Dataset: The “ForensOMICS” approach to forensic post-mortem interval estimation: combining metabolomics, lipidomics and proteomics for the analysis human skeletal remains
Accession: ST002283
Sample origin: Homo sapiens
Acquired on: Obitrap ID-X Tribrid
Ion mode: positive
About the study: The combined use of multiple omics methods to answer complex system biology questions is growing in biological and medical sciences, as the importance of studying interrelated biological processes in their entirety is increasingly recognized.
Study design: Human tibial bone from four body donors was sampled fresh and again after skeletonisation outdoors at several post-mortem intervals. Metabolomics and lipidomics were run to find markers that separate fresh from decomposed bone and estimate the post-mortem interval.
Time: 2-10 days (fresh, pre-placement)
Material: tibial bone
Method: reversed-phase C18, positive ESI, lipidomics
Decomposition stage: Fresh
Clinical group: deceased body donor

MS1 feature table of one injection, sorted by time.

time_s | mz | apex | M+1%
321 | 507.4060 | 9.2e5 | 30
321 | 843.5872 | 9.1e5 | 72
321 | 628.4651 | 9.1e5 | -
321 | 821.5719 | 9.0e5 | 104
321 | 846.6483 | 8.2e5 | -
321 | 629.4746 | 8.1e5 | 48
321 | 922.6988 | 7.5e5 | -
321 | 625.5248 | 6.6e5 | -
321 | 788.6130 | 6.4e5 | -
321 | 526.3966 | 6.3e5 | -
321 | 901.6285 | 6.3e5 | -
321 | 874.6793 | 6.1e5 | -
321 | 895.6708 | 5.9e5 | -
321 | 871.6705 | 5.8e5 | -
321 | 990.7260 | 5.6e5 | -
321 | 756.5998 | 5.5e5 | -
321 | 771.0537 | 5.4e5 | -
321 | 749.0407 | 5.3e5 | -
321 | 1019.7621 | 5.3e5 | -
321 | 589.4843 | 9.1e5 | 41
322 | 647.4876 | 5.9e5 | -
326 | 591.4999 | 2.6e6 | -
326 | 904.6916 | 1.9e6 | -
326 | 624.5216 | 1.3e6 | -
326 | 1005.7812 | 1.2e6 | -
326 | 876.6602 | 1.1e6 | -
326 | 1080.8009 | 1.0e6 | 65
326 | 786.6111 | 9.6e5 | 69
326 | 1008.7399 | 9.3e5 | 67
326 | 466.4120 | 9.3e5 | -
326 | 1124.8272 | 9.1e5 | -
326 | 533.4218 | 8.7e5 | 45
326 | 964.7135 | 8.4e5 | -
326 | 1168.8531 | 8.3e5 | -
326 | 645.4996 | 8.1e5 | -
326 | 672.5278 | 7.5e5 | -
326 | 1096.7968 | 7.2e5 | -
326 | 716.5176 | 6.2e5 | -
326 | 472.4378 | 6.1e5 | -
326 | 865.5971 | 5.5e5 | -
326 | 754.5845 | 5.4e5 | -
326 | 858.6071 | 5.3e5 | -
328 | 673.5020 | 1.2e6 | -
330 | 592.5036 | 1.1e6 | -
330 | 1024.8032 | 9.0e5 | -
330 | 674.5061 | 6.5e5 | -
330 | 656.5767 | 5.7e5 | -
331 | 905.6944 | 1.0e6 | -
335 | 653.5564 | 3.2e6 | -
335 | 431.3536 | 2.8e6 | 34
335 | 607.4950 | 2.4e6 | 36
335 | 712.5107 | 9.3e5 | -
335 | 657.5081 | 7.9e5 | -
335 | 699.5974 | 6.2e5 | -
339 | 589.4845 | 9.4e5 | -
341 | 633.5107 | 3.7e6 | 47
341 | 711.5072 | 2.3e6 | -
341 | 667.9827 | 1.9e6 | -
341 | 604.4988 | 1.8e6 | 43
341 | 768.5999 | 1.6e6 | 57
341 | 734.0220 | 1.5e6 | -
341 | 534.4104 | 1.2e6 | -
341 | 619.5102 | 1.0e6 | -
341 | 590.4852 | 9.6e5 | -
341 | 975.7319 | 9.1e5 | -
341 | 814.5794 | 9.0e5 | -
341 | 578.0800 | 7.9e5 | -
341 | 756.5375 | 6.4e5 | -
341 | 491.3759 | 5.8e5 | -
341 | 519.0443 | 5.4e5 | 76
341 | 1061.8102 | 1.8e6 | 74
341 | 1083.7926 | 1.4e6 | 66
341 | 762.6272 | 7.3e5 | 71
341 | 827.6450 | 6.8e5 | -
342 | 812.6261 | 3.3e6 | 47
342 | 677.5611 | 1.8e6 | -
342 | 1106.8682 | 1.6e6 | 73
342 | 855.6760 | 1.2e6 | -
342 | 1080.8005 | 1.1e6 | -
342 | 1012.7671 | 9.4e5 | -
342 | 607.0968 | 8.9e5 | -
342 | 825.6981 | 6.8e5 | -
342 | 1038.7806 | 6.8e5 | -
342 | 780.5997 | 6.4e5 | 67
342 | 602.4448 | 6.1e5 | -
342 | 621.7717 | 5.9e5 | -
342 | 550.4208 | 5.3e5 | -
343 | 679.5718 | 3.8e6 | -
343 | 592.4623 | 1.4e6 | 28
343 | 564.4308 | 1.4e6 | -
343 | 835.6507 | 6.8e5 | -
343 | 622.4420 | 5.4e5 | -
346 | 557.4148 | 1.3e6 | -
346 | 483.3778 | 7.6e5 | -
346 | 660.9879 | 5.9e5 | -
346 | 580.4312 | 5.9e5 | -
346 | 615.4950 | 1.3e6 | -
346 | 655.4932 | 8.0e5 | 60
347 | 840.6560 | 3.2e6 | -
347 | 928.7437 | 8.8e5 | -
347 | 1052.7680 | 8.3e5 | 58
347 | 806.6158 | 8.0e5 | 44
347 | 944.7425 | 6.5e5 | -
347 | 779.6244 | 6.4e5 | -
347 | 871.6708 | 6.3e5 | -
347 | 877.6625 | 5.7e5 | -
347 | 820.5992 | 5.5e5 | -
348 | 834.6475 | 1.5e6 | -
348 | 804.6375 | 1.1e6 | 46
348 | 959.7354 | 9.0e5 | -
348 | 1018.7562 | 6.9e5 | 69
348 | 788.6425 | 6.7e5 | -
348 | 866.6730 | 3.3e6 | 45
348 | 854.6724 | 2.0e6 | -
348 | 860.6652 | 1.9e6 | 65
348 | 841.6596 | 1.8e6 | -
348 | 770.6152 | 1.7e6 | -
348 | 787.6108 | 1.4e6 | -
348 | 794.6530 | 1.3e6 | -
348 | 782.6155 | 1.3e6 | -
348 | 761.5937 | 1.3e6 | 45
348 | 879.6133 | 1.1e6 | 38
348 | 832.6347 | 1.0e6 | 41
348 | 843.5910 | 9.9e5 | -
348 | 870.6673 | 9.5e5 | -
348 | 851.7141 | 9.3e5 | -
348 | 901.6287 | 8.6e5 | -
348 | 858.6049 | 7.9e5 | -
348 | 796.6671 | 6.7e5 | -
348 | 683.0012 | 6.5e5 | -
348 | 924.1426 | 6.4e5 | -
348 | 760.5434 | 6.2e5 | -
348 | 789.6459 | 6.0e5 | -
348 | 1097.7987 | 5.6e5 | -
348 | 578.4151 | 5.6e5 | -
354 | 701.5618 | 1.1e6 | -
354 | 589.4846 | 6.8e5 | 43
354 | 607.4951 | 2.7e6 | 45
354 | 856.6873 | 1.1e6 | 58
354 | 771.6189 | 8.3e5 | -
354 | 777.5871 | 8.1e5 | -
356 | 828.6569 | 1.5e6 | 49
358 | 656.5844 | 3.0e6 | 46
358 | 575.5051 | 1.5e6 | 44
358 | 650.5374 | 1.0e6 | 51
360 | 808.6310 | 1.6e6 | 58
360 | 882.7027 | 1.4e6 | -
360 | 655.4929 | 9.3e5 | 59
360 | 800.6254 | 8.9e5 | -
361 | 593.9455 | 2.4e6 | -
361 | 880.1159 | 1.0e6 | -
361 | 754.6208 | 9.5e5 | -
361 | 466.4119 | 8.3e5 | -
361 | 866.1006 | 6.6e5 | -
361 | 869.6912 | 6.6e5 | -
364 | 540.4123 | 1.1e6 | -
364 | 624.4579 | 8.4e5 | -
364 | 658.5636 | 6.4e5 | -
364 | 636.7823 | 6.1e5 | -
364 | 620.4393 | 6.0e5 | -
364 | 684.6071 | 5.5e5 | -
364 | 570.4223 | 5.2e5 | -
365 | 1024.6796 | 6.9e5 | -
366 | 638.4735 | 1.2e6 | -
366 | 524.3764 | 6.2e5 | -
366 | 583.4126 | 5.6e5 | -
367 | 593.4439 | 3.1e6 | -
367 | 623.9564 | 1.8e6 | -
367 | 527.9063 | 1.0e6 | 47
367 | 408.3702 | 1.0e6 | -
367 | 607.4314 | 7.4e5 | -
367 | 519.0443 | 5.9e5 | -
367 | 579.9299 | 1.2e6 | -
367 | 533.7196 | 9.1e5 | -
367 | 955.6861 | 7.3e5 | -
367 | 535.9037 | 7.3e5 | -
367 | 592.7557 | 6.4e5 | -
368 | 549.9193 | 1.2e6 | -
368 | 644.5481 | 3.0e6 | -
368 | 948.7186 | 2.6e6 | -
368 | 880.6886 | 2.5e6 | -
368 | 838.6780 | 2.4e6 | 61
368 | 906.7045 | 2.2e6 | -
368 | 1008.8074 | 2.1e6 | 61
368 | 571.9324 | 1.7e6 | 49
368 | 837.6657 | 1.6e6 | -
368 | 1003.7639 | 1.3e6 | -
368 | 814.6785 | 1.2e6 | 52
368 | 987.7639 | 1.2e6 | -
368 | 782.6518 | 9.8e5 | -
368 | 993.8171 | 9.6e5 | -
368 | 798.6844 | 9.0e5 | 44
368 | 673.5823 | 8.6e5 | -
368 | 984.7452 | 8.5e5 | -
368 | 801.6285 | 8.2e5 | -
368 | 791.5984 | 7.3e5 | -
368 | 646.4710 | 7.1e5 | -
368 | 1025.8074 | 7.0e5 | 49
368 | 1030.7926 | 6.8e5 | -
368 | 1013.7716 | 5.7e5 | -
369 | 621.7722 | 5.7e5 | -
371 | 950.7304 | 3.3e6 | -
371 | 667.4810 | 3.0e6 | 31
371 | 876.6945 | 3.0e6 | -
371 | 1004.7771 | 2.7e6 | -
371 | 672.5785 | 2.4e6 | -
371 | 814.0770 | 2.4e6 | -
371 | 835.5876 | 2.2e6 | 98
371 | 748.5391 | 2.1e6 | -
371 | 615.4893 | 1.8e6 | -
371 | 858.1028 | 1.6e6 | -
371 | 452.3966 | 1.5e6 | -
371 | 778.0482 | 1.5e6 | -
371 | 792.5655 | 1.5e6 | -
371 | 584.4749 | 1.4e6 | -
371 | 645.5516 | 1.4e6 | -
371 | 901.6283 | 1.3e6 | 61
371 | 800.0615 | 1.3e6 | 55
371 | 820.6695 | 1.1e6 | -
371 | 957.7040 | 1.1e6 | -
371 | 792.6372 | 1.1e6 | 65
371 | 766.6212 | 1.1e6 | -
371 | 821.5724 | 1.0e6 | -
371 | 734.5239 | 1.0e6 | -
371 | 844.0873 | 9.5e5 | -
371 | 712.5106 | 9.4e5 | -
371 | 452.3602 | 9.0e5 | -
371 | 526.3966 | 8.4e5 | -
371 | 1140.8217 | 8.0e5 | -
371 | 795.6564 | 7.6e5 | -
371 | 505.8932 | 7.2e5 | -
371 | 913.6769 | 6.6e5 | -
371 | 924.1428 | 6.4e5 | -
371 | 482.3710 | 6.3e5 | -
371 | 973.6986 | 6.3e5 | -
371 | 866.1003 | 6.2e5 | -
371 | 1038.7801 | 6.1e5 | -
371 | 705.0145 | 6.0e5 | -
371 | 793.0673 | 6.0e5 | -
371 | 576.4134 | 5.9e5 | -
371 | 513.8905 | 5.6e5 | -
371 | 755.6240 | 5.5e5 | -
371 | 744.5869 | 5.4e5 | -
371 | 946.1557 | 5.3e5 | -
371 | 510.4020 | 5.3e5 | -
371 | 915.6943 | 6.1e5 | -
372 | 1006.7927 | 3.0e6 | 57
372 | 770.0508 | 2.7e6 | 49
372 | 813.5763 | 2.5e6 | -
372 | 698.5951 | 2.3e6 | 49
372 | 733.5203 | 2.2e6 | -
372 | 704.5129 | 2.2e6 | -
372 | 689.9959 | 2.0e6 | -
372 | 958.7359 | 1.9e6 | -
372 | 877.6977 | 1.5e6 | -
372 | 527.4042 | 1.5e6 | -
372 | 840.6934 | 1.3e6 | 56
372 | 763.6101 | 1.2e6 | -
372 | 535.4020 | 1.1e6 | -
372 | 548.3950 | 8.8e5 | -
372 | 505.3918 | 8.7e5 | -
372 | 925.2723 | 8.6e5 | 71
372 | 824.6986 | 8.2e5 | 49
372 | 513.3888 | 8.2e5 | -
372 | 672.4919 | 7.6e5 | -
372 | 920.6895 | 6.9e5 | -
372 | 727.0276 | 6.2e5 | -
372 | 614.4503 | 5.9e5 | -
372 | 821.6728 | 5.9e5 | -
373 | 681.9982 | 3.7e6 | -
373 | 968.7399 | 3.6e6 | -
373 | 702.5384 | 3.5e6 | 40
373 | 748.0376 | 3.5e6 | -
373 | 976.7463 | 3.5e6 | 64
373 | 794.6158 | 3.5e6 | 43
373 | 992.7444 | 2.8e6 | 57
373 | 836.6624 | 2.7e6 | -
373 | 644.4966 | 2.7e6 | -
373 | 792.0641 | 2.6e6 | -
373 | 820.6318 | 2.6e6 | 56
373 | 571.4304 | 2.6e6 | -
373 | 615.9586 | 2.4e6 | -
373 | 780.6367 | 2.4e6 | -
373 | 862.6777 | 2.3e6 | 52
373 | 864.6933 | 1.9e6 | -
373 | 1002.7612 | 1.9e6 | -
373 | 688.5226 | 1.7e6 | 44
373 | 992.8122 | 1.7e6 | -
373 | 1036.7735 | 1.7e6 | 68
373 | 1022.7877 | 1.6e6 | 65
373 | 579.4280 | 1.5e6 | -
373 | 1080.8017 | 1.5e6 | 47
373 | 857.6022 | 1.5e6 | -
373 | 974.7307 | 1.4e6 | -
373 | 1020.7727 | 1.4e6 | 71
373 | 881.6918 | 1.4e6 | -
373 | 799.5627 | 1.4e6 | -
373 | 540.4488 | 1.4e6 | -
373 | 966.7231 | 1.4e6 | -
373 | 803.6029 | 1.3e6 | 68
373 | 1124.8275 | 1.3e6 | 82
373 | 907.7075 | 1.2e6 | -
373 | 924.7141 | 1.2e6 | -
373 | 1168.8534 | 1.2e6 | -
373 | 772.6203 | 1.2e6 | -
373 | 510.4381 | 1.1e6 | -
373 | 883.7063 | 1.1e6 | -
373 | 834.6153 | 1.0e6 | -
373 | 1008.7410 | 1.0e6 | -
373 | 827.6016 | 1.0e6 | -
373 | 557.4468 | 9.8e5 | -
373 | 1052.7697 | 9.7e5 | -
373 | 513.4209 | 9.6e5 | -
373 | 942.7191 | 9.5e5 | -
373 | 584.4385 | 9.5e5 | -
373 | 600.5215 | 9.4e5 | -
373 | 924.2722 | 9.0e5 | -
373 | 628.5016 | 8.9e5 | -
373 | 836.5905 | 8.7e5 | -
373 | 930.7057 | 8.5e5 | -
373 | 981.7020 | 8.5e5 | 54
373 | 964.7149 | 8.4e5 | -
373 | 801.5865 | 8.1e5 | -
373 | 830.6706 | 7.4e5 | -
373 | 879.6134 | 6.9e5 | -
373 | 1184.8480 | 6.9e5 | -
373 | 1001.7345 | 6.9e5 | -
373 | 760.5807 | 6.6e5 | -
373 | 1000.7447 | 6.6e5 | -
373 | 778.5493 | 6.1e5 | -
373 | 728.5921 | 5.8e5 | -
373 | 752.6054 | 5.8e5 | -
373 | 997.6977 | 5.6e5 | -
373 | 764.6107 | 9.8e5 | -
373 | 519.0440 | 5.9e5 | -
376 | 852.6920 | 3.3e6 | 46
376 | 593.5152 | 8.1e5 | -
376 | 610.5422 | 5.2e5 | -
377 | 629.5561 | 9.8e5 | 30
378 | 575.5050 | 3.0e6 | 41
378 | 628.5525 | 2.7e6 | -
378 | 802.6407 | 1.2e6 | 53
378 | 787.6503 | 8.6e5 | -
378 | 749.0406 | 6.0e5 | -
379 | 631.4922 | 9.1e5 | 38
380 | 990.7977 | 2.6e6 | 65
380 | 808.6679 | 1.9e6 | 59
380 | 888.6945 | 1.1e6 | -
380 | 447.3850 | 1.0e6 | -
380 | 956.7215 | 7.1e5 | -
380 | 775.6104 | 5.7e5 | 59
380 | 948.7862 | 5.3e5 | -
380 | 812.6620 | 2.4e6 | -
380 | 811.6503 | 1.7e6 | -
380 | 591.4999 | 1.3e6 | 46
380 | 807.6557 | 1.3e6 | -
380 | 1028.7761 | 5.7e5 | -
381 | 563.4048 | 8.5e5 | -
381 | 548.7296 | 8.1e5 | -
381 | 819.5977 | 5.9e5 | -
381 | 626.5373 | 3.1e6 | -
381 | 619.5311 | 3.0e6 | -
381 | 842.6714 | 2.2e6 | 47
381 | 784.6309 | 2.2e6 | 51
381 | 909.7232 | 1.8e6 | -
381 | 659.5192 | 1.6e6 | -
381 | 989.7845 | 1.4e6 | -
381 | 834.6843 | 1.4e6 | 51
381 | 868.6879 | 1.4e6 | -
381 | 999.7127 | 8.7e5 | -
381 | 534.0541 | 6.8e5 | -
381 | 858.6045 | 6.7e5 | -
383 | 601.5209 | 3.3e6 | 35
383 | 862.6266 | 2.7e6 | 44
383 | 995.7605 | 2.6e6 | -
383 | 810.6466 | 2.5e6 | -
383 | 609.5104 | 2.1e6 | 46
383 | 816.6455 | 1.8e6 | -
383 | 786.6456 | 1.6e6 | -
383 | 620.5348 | 1.5e6 | 27
383 | 627.5405 | 1.5e6 | -
383 | 783.6184 | 9.0e5 | -
383 | 660.5244 | 6.5e5 | -
383 | 820.5989 | 6.0e5 | -
383 | 866.1005 | 5.4e5 | -
383 | 636.5587 | 5.4e5 | -
385 | 371.2664 | 1.0e6 | 69
385 | 708.8654 | 9.6e5 | -
385 | 636.5294 | 8.8e5 | -
385 | 756.5381 | 7.4e5 | 79
385 | 685.5675 | 6.5e5 | -
385 | 618.5191 | 6.4e5 | -
385 | 703.8144 | 5.3e5 | -
386 | 698.3475 | 9.3e5 | -
386 | 722.5501 | 1.6e6 | 94
387 | 635.5265 | 2.2e6 | -
387 | 617.5157 | 1.6e6 | -
387 | 704.5194 | 1.3e6 | -
387 | 787.5294 | 1.2e6 | 42
387 | 721.5875 | 8.5e5 | 70
